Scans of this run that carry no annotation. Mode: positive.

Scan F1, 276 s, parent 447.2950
* 447.293/100
* 445.242/2
* 409.201/2
* 392.080/3
* 293.156/2
* 259.125/3
* 232.139/4
* 161.098/3
* 149.015/2
* 136.063/25
* 123.043/3

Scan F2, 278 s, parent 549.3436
* 549.344/33
* 426.272/5
* 425.268/24
* 424.260/11
* 301.188/24
* 300.183/100
* 299.176/52

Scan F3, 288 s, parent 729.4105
* 517.278/4
* 501.256/8
* 500.260/31
* 499.259/100
* 481.248/3
* 401.665/2
* 323.141/7
* 306.132/5
* 305.128/57
* 288.126/4
* 287.115/14
* 270.105/3
* 269.107/13
* 191.071/3

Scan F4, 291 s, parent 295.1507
* 280.078/9
* 279.074/100
* 265.051/7
* 264.052/14
* 259.068/8
* 237.108/4
* 235.130/6
* 233.119/4
* 179.069/5
* 165.053/5
* 157.017/7
* 137.097/8
* 123.081/12
* 97.993/4

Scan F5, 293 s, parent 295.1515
* 280.077/15
* 279.075/100
* 264.048/25
* 259.062/5
* 237.112/7
* 210.078/7
* 179.106/4
* 179.065/5
* 139.006/4
* 137.099/4
* 131.086/5
* 123.087/4
* 95.087/5
* 79.057/4

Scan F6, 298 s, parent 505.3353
* 505.335/100
* 503.346/9
* 503.301/8
* 250.175/7
* 243.053/5
* 212.082/5
* 197.110/5
* 189.128/6
* 173.135/6
* 171.116/6
* 147.116/6
* 121.100/7
* 119.086/6
* 116.988/6

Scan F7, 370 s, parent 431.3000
* 431.298/100
* 389.198/6
* 301.165/6
* 147.120/8
* 135.119/10
* 123.081/12
* 121.101/6
* 98.985/5

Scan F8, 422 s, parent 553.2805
* 553.280/100
* 551.365/14
* 551.266/75
* 523.275/7
* 523.225/10
* 522.224/22
* 465.226/6
* 251.130/6
* 237.112/7
* 223.097/7
* 195.099/6
* 181.084/6
* 137.059/6
* 123.044/8

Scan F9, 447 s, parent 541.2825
* 541.281/100
* 539.384/6
* 539.300/6
* 523.265/7
* 512.234/6
* 340.318/9
* 293.172/5
* 253.148/5
* 237.110/11
* 197.078/10
* 195.099/8
* 181.082/12
* 177.092/5
* 123.041/8

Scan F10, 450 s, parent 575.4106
* 575.414/100
* 573.410/4
* 573.362/3
* 535.269/8
* 237.112/5
* 211.096/8
* 197.191/3
* 197.078/4
* 195.099/3
* 139.073/3
* 137.057/3

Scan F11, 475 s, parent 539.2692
* 539.266/100
* 537.373/11
* 537.326/10
* 537.251/7
* 295.151/12
* 293.131/8
* 251.129/13
* 237.110/20
* 235.129/12
* 181.085/8
* 179.068/10
* 137.060/8
* 123.043/12
* 121.065/8

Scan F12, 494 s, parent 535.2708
* 535.271/100
* 533.380/2
* 507.275/2
* 506.238/2
* 477.257/4
* 476.256/4
* 463.290/3
* 462.252/2
* 293.173/3
* 255.118/2
* 221.115/3
* 209.081/2
* 193.087/2
* 123.045/3

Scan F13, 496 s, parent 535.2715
* 535.271/100
* 533.258/4
* 476.259/4
* 463.297/4
* 307.152/6
* 277.143/6
* 251.127/6
* 249.110/4
* 237.108/10
* 235.128/4
* 197.079/6
* 165.056/4
* 137.058/7
* 123.043/12

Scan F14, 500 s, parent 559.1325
* 559.134/100
* 557.257/7
* 311.148/9
* 301.217/8
* 295.149/12
* 255.123/12
* 251.122/8
* 237.111/11
* 197.080/17
* 195.098/8
* 181.085/16
* 179.103/7
* 137.061/8
* 123.042/14

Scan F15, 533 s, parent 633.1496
* 633.147/100
* 631.331/10
* 311.143/7
* 295.152/11
* 293.137/6
* 271.118/6
* 253.145/6
* 237.108/6
* 211.093/6
* 197.079/11
* 195.098/10
* 181.086/6
* 137.056/8
* 123.042/7

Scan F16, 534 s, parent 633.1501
* 633.148/100
* 631.336/5
* 351.179/4
* 329.244/5
* 329.155/6
* 295.154/4
* 255.119/5
* 253.106/5
* 237.114/8
* 197.080/6
* 195.097/7
* 181.086/5
* 137.060/5
* 123.042/9

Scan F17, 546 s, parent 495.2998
* 495.300/100
* 493.240/4
* 309.167/4
* 295.154/6
* 251.125/5
* 237.112/11
* 223.092/4
* 197.081/5
* 195.101/5
* 193.086/4
* 181.085/8
* 163.076/4
* 137.060/5
* 123.041/10

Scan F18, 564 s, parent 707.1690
* 707.169/100
* 385.184/5
* 367.172/6
* 351.178/6
* 295.150/5
* 255.118/4
* 237.109/5
* 223.093/5
* 211.094/5
* 209.082/5
* 195.100/5
* 181.085/6
* 179.068/5
* 123.043/6

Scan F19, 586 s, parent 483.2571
* 481.243/19
* 353.193/21
* 311.146/19
* 295.153/58
* 251.129/22
* 237.110/100
* 223.096/25
* 211.094/18
* 209.078/27
* 195.101/26
* 193.082/28
* 181.084/30
* 179.069/27
* 123.043/52

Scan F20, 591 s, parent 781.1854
* 781.188/100
* 409.219/7
* 381.185/7
* 329.153/7
* 295.154/7
* 251.129/8
* 237.109/7
* 223.092/7
* 211.092/6
* 197.080/5
* 195.100/6
* 181.087/7
* 137.058/7
* 123.042/7

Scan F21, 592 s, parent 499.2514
* 497.276/25
* 311.147/27
* 309.166/26
* 295.152/39
* 251.125/33
* 237.111/100
* 223.095/23
* 209.081/31
* 195.101/47
* 193.086/29
* 181.082/33
* 179.069/41
* 137.059/24
* 123.043/80

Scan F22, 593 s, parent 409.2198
* 409.220/31
* 407.202/16
* 351.176/28
* 295.154/16
* 237.111/100
* 223.095/30
* 221.118/15
* 209.079/15
* 195.100/27
* 181.084/20
* 179.105/18
* 179.068/55
* 177.090/19
* 123.044/29

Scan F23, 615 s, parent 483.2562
* 483.260/25
* 481.245/33
* 353.191/23
* 295.153/55
* 293.136/25
* 237.111/100
* 235.131/25
* 223.094/24
* 195.100/55
* 193.085/27
* 181.084/33
* 179.068/35
* 137.058/26
* 123.043/59

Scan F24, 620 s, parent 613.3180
* 329.155/30
* 323.148/46
* 311.146/59
* 295.152/38
* 251.129/33
* 237.111/100
* 223.094/27
* 209.079/34
* 197.080/40
* 195.099/38
* 193.084/34
* 181.084/45
* 137.058/34
* 123.043/51

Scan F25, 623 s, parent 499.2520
* 499.252/33
* 497.270/34
* 309.167/33
* 295.152/40
* 251.125/44
* 237.112/100
* 235.132/29
* 223.093/28
* 197.077/29
* 195.101/36
* 193.085/29
* 181.084/63
* 179.069/41
* 123.042/80

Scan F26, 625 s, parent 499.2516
* 309.165/23
* 295.153/55
* 251.127/35
* 237.112/100
* 235.132/34
* 223.094/32
* 209.077/22
* 195.099/57
* 181.083/40
* 179.070/40
* 177.089/30
* 158.965/22
* 137.058/49
* 123.042/94

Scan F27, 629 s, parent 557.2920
* 555.277/37
* 311.146/46
* 295.152/64
* 251.125/59
* 237.112/100
* 211.095/40
* 209.080/37
* 197.079/61
* 195.099/57
* 193.085/36
* 181.084/84
* 179.069/38
* 137.059/47
* 123.042/72

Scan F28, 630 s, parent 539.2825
* 539.282/34
* 537.267/28
* 311.147/25
* 295.152/50
* 251.127/37
* 237.110/100
* 235.131/37
* 223.095/42
* 209.078/30
* 195.101/37
* 193.086/38
* 181.085/45
* 179.069/41
* 123.042/75

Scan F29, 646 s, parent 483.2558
* 483.263/30
* 481.272/23
* 481.238/25
* 353.192/22
* 295.153/71
* 251.127/27
* 237.110/100
* 235.132/27
* 223.095/32
* 195.098/50
* 193.082/30
* 181.084/46
* 179.069/48
* 123.042/66

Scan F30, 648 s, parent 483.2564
* 483.254/22
* 351.177/20
* 295.151/49
* 293.139/21
* 251.127/34
* 237.110/100
* 235.131/22
* 223.095/24
* 209.079/22
* 195.099/32
* 193.085/27
* 181.084/35
* 179.070/30
* 123.042/60

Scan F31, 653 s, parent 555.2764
* 309.167/48
* 295.152/51
* 253.104/35
* 251.126/38
* 237.111/89
* 235.131/50
* 209.079/34
* 197.079/51
* 195.099/59
* 193.084/50
* 181.083/56
* 158.964/39
* 137.057/56
* 123.042/100

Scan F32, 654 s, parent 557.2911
* 555.313/32
* 311.148/48
* 295.152/62
* 255.119/32
* 251.127/49
* 237.111/79
* 235.133/37
* 216.925/37
* 197.080/34
* 195.100/50
* 181.084/69
* 158.965/31
* 137.059/39
* 123.042/100

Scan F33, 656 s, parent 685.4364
* 685.435/100
* 381.194/3
* 369.189/6
* 325.163/4
* 323.147/4
* 311.147/3
* 295.153/4
* 237.111/7
* 209.078/5
* 197.079/4
* 195.098/3
* 181.084/3
* 137.060/3
* 123.043/9

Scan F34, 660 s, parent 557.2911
* 557.291/31
* 555.295/29
* 311.148/34
* 295.152/53
* 251.125/39
* 237.110/100
* 235.132/32
* 209.078/29
* 195.100/55
* 181.084/60
* 179.069/32
* 137.060/32
* 123.042/90
* 90.976/33

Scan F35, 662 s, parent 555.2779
* 553.293/32
* 351.178/33
* 311.144/37
* 309.170/30
* 295.151/68
* 293.135/25
* 251.126/36
* 237.110/68
* 195.100/41
* 193.084/40
* 181.084/68
* 179.068/24
* 137.058/34
* 123.042/100

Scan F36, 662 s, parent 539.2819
* 539.283/35
* 295.153/70
* 293.138/24
* 267.120/34
* 251.126/32
* 237.111/100
* 223.093/30
* 209.079/30
* 197.079/27
* 195.099/65
* 193.084/42
* 181.084/51
* 179.070/30
* 123.042/55

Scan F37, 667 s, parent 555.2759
* 311.146/38
* 295.154/61
* 251.125/41
* 237.110/100
* 235.132/36
* 226.950/33
* 223.095/33
* 209.079/46
* 195.099/55
* 193.085/34
* 181.085/61
* 179.068/42
* 158.964/35
* 123.042/64

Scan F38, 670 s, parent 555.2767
* 309.166/35
* 295.152/58
* 267.121/33
* 251.126/44
* 237.111/100
* 235.129/42
* 209.080/31
* 197.079/55
* 195.099/55
* 193.085/44
* 181.084/76
* 179.070/45
* 158.965/41
* 123.043/92

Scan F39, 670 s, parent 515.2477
* 311.149/30
* 295.155/27
* 267.120/33
* 255.123/24
* 253.105/23
* 237.110/88
* 221.114/24
* 209.076/38
* 197.078/48
* 195.101/34
* 181.085/47
* 165.054/24
* 137.057/46
* 123.042/100

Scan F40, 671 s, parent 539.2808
* 539.278/31
* 351.183/27
* 295.152/65
* 293.137/41
* 282.280/100
* 251.125/37
* 237.110/67
* 235.132/26
* 223.095/25
* 209.080/27
* 195.102/36
* 193.087/29
* 181.084/58
* 123.043/49

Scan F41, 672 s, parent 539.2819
* 539.284/34
* 353.195/28
* 299.305/23
* 295.151/40
* 282.281/100
* 281.294/24
* 251.125/27
* 237.110/70
* 235.132/35
* 195.100/28
* 193.087/32
* 181.083/34
* 137.058/23
* 123.043/38

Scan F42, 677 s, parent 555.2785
* 555.274/32
* 295.152/50
* 293.136/43
* 251.126/54
* 237.110/88
* 226.953/30
* 209.080/30
* 197.080/54
* 195.100/49
* 193.085/40
* 181.084/53
* 158.966/32
* 137.057/40
* 123.043/100

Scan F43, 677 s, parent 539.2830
* 539.276/7
* 537.265/9
* 299.306/16
* 295.153/8
* 293.138/6
* 283.283/26
* 282.280/100
* 281.296/13
* 251.126/12
* 237.112/22
* 195.100/13
* 181.084/10
* 137.059/6
* 123.042/13

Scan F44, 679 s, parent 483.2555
* 483.256/27
* 295.152/65
* 251.125/45
* 237.111/100
* 235.132/27
* 223.095/28
* 209.077/26
* 197.080/27
* 195.102/47
* 193.083/33
* 181.084/43
* 179.070/26
* 137.058/30
* 123.042/59

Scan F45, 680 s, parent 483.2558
* 483.255/25
* 481.240/34
* 351.176/32
* 295.151/63
* 251.126/28
* 237.110/100
* 235.130/33
* 223.093/40
* 209.080/25
* 195.100/49
* 193.084/34
* 181.085/39
* 179.067/35
* 123.042/55

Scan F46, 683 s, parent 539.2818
* 295.150/37
* 293.134/20
* 283.283/17
* 282.280/100
* 281.298/20
* 251.125/16
* 237.109/45
* 235.131/21
* 200.951/19
* 195.099/28
* 193.084/20
* 181.084/37
* 179.069/20
* 123.043/37

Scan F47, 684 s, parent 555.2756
* 553.295/49
* 351.178/39
* 311.148/34
* 295.152/85
* 251.127/48
* 237.111/86
* 226.952/38
* 197.080/43
* 195.099/83
* 193.086/47
* 181.084/72
* 158.965/51
* 137.057/33
* 123.043/100

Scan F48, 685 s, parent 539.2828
* 539.286/24
* 537.264/19
* 351.180/17
* 295.151/44
* 283.284/28
* 282.280/100
* 281.293/18
* 251.126/17
* 237.109/70
* 235.132/17
* 195.100/46
* 181.084/32
* 179.068/18
* 123.043/58

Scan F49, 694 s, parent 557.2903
* 557.294/35
* 555.276/35
* 295.153/49
* 251.123/36
* 237.110/100
* 235.132/36
* 223.094/30
* 197.079/41
* 195.100/69
* 193.084/34
* 181.085/58
* 158.964/42
* 137.058/31
* 123.042/86

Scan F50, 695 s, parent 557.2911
* 557.286/31
* 311.145/35
* 295.152/50
* 237.110/72
* 235.131/33
* 226.952/29
* 223.094/32
* 197.080/38
* 195.100/53
* 193.083/33
* 181.083/76
* 179.067/31
* 137.058/37
* 123.042/100

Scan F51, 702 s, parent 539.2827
* 537.275/38
* 351.176/31
* 295.152/67
* 293.139/30
* 251.128/40
* 237.111/100
* 235.130/45
* 209.079/37
* 200.953/30
* 195.100/46
* 193.085/49
* 181.083/68
* 179.070/35
* 123.042/85

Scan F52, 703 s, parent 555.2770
* 311.147/40
* 295.152/59
* 293.137/41
* 251.125/46
* 237.109/100
* 223.094/39
* 197.079/50
* 195.100/59
* 193.085/41
* 181.085/72
* 179.069/42
* 158.965/36
* 137.058/42
* 123.043/74

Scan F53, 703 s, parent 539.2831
* 537.265/41
* 353.193/38
* 311.147/32
* 295.153/71
* 293.174/31
* 282.280/35
* 251.125/48
* 237.110/100
* 235.132/40
* 221.115/39
* 195.100/39
* 181.085/69
* 179.069/43
* 123.042/94

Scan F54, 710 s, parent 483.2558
* 483.254/41
* 295.152/43
* 293.137/23
* 251.125/28
* 237.110/100
* 235.131/37
* 223.095/27
* 209.080/33
* 195.099/38
* 193.084/32
* 181.084/58
* 179.069/44
* 137.058/28
* 123.043/58

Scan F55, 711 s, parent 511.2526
* 511.254/38
* 509.301/30
* 509.269/33
* 509.239/27
* 295.150/29
* 267.119/39
* 237.110/100
* 223.096/27
* 209.079/48
* 197.079/36
* 195.099/30
* 193.084/32
* 179.068/37
* 123.043/66

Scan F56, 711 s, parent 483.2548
* 483.259/29
* 481.274/22
* 481.239/19
* 351.179/19
* 295.151/60
* 251.126/31
* 237.110/100
* 235.130/33
* 223.096/19
* 209.078/27
* 195.100/42
* 181.084/44
* 179.069/27
* 123.041/45

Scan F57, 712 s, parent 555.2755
* 553.291/35
* 295.150/66
* 251.125/45
* 237.111/96
* 235.130/39
* 223.096/34
* 209.079/40
* 197.080/38
* 195.099/66
* 193.083/36
* 181.083/73
* 179.068/38
* 137.058/49
* 123.042/100

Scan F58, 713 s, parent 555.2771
* 553.286/34
* 311.147/49
* 295.153/72
* 295.116/27
* 293.136/28
* 251.125/55
* 237.110/100
* 195.099/70
* 193.084/37
* 181.084/57
* 179.068/38
* 177.090/30
* 158.964/28
* 123.043/71

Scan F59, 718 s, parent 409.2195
* 409.217/60
* 407.203/39
* 351.179/43
* 349.163/19
* 295.150/23
* 238.114/21
* 237.110/100
* 223.095/37
* 195.098/28
* 181.084/19
* 179.106/21
* 179.069/76
* 177.090/25
* 123.041/39

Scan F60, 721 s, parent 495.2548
* 495.253/28
* 493.235/27
* 295.151/26
* 251.127/58
* 237.111/69
* 209.078/35
* 195.101/50
* 193.084/31
* 181.084/39
* 179.070/42
* 158.965/35
* 137.057/40
* 123.042/100
* 90.977/29

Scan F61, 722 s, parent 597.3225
* 597.319/33
* 311.145/33
* 295.151/100
* 251.124/37
* 237.109/71
* 226.951/30
* 223.096/30
* 197.080/37
* 195.100/33
* 193.086/32
* 181.083/39
* 158.965/36
* 137.059/35
* 123.042/81

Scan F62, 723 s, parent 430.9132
* 295.113/9
* 255.118/9
* 237.111/9
* 226.953/23
* 211.091/10
* 210.085/9
* 209.081/20
* 197.078/15
* 181.081/9
* 161.020/8
* 158.965/100
* 137.058/10
* 123.043/20
* 90.978/83

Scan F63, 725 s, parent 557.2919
* 557.290/45
* 311.148/45
* 295.152/78
* 237.111/88
* 235.131/37
* 226.953/54
* 216.921/47
* 195.100/51
* 193.083/44
* 181.085/45
* 179.068/40
* 158.964/42
* 137.058/60
* 123.042/100

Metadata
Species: Ceratotherium simum simum
MS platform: maXis
Study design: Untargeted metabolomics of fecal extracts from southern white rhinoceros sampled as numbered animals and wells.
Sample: material: feces; method: C18 RP-UHPLC, positive mode, Bruker maXis Impact; extract: methanol
Data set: SD Zoo - TheWilds - Maxis
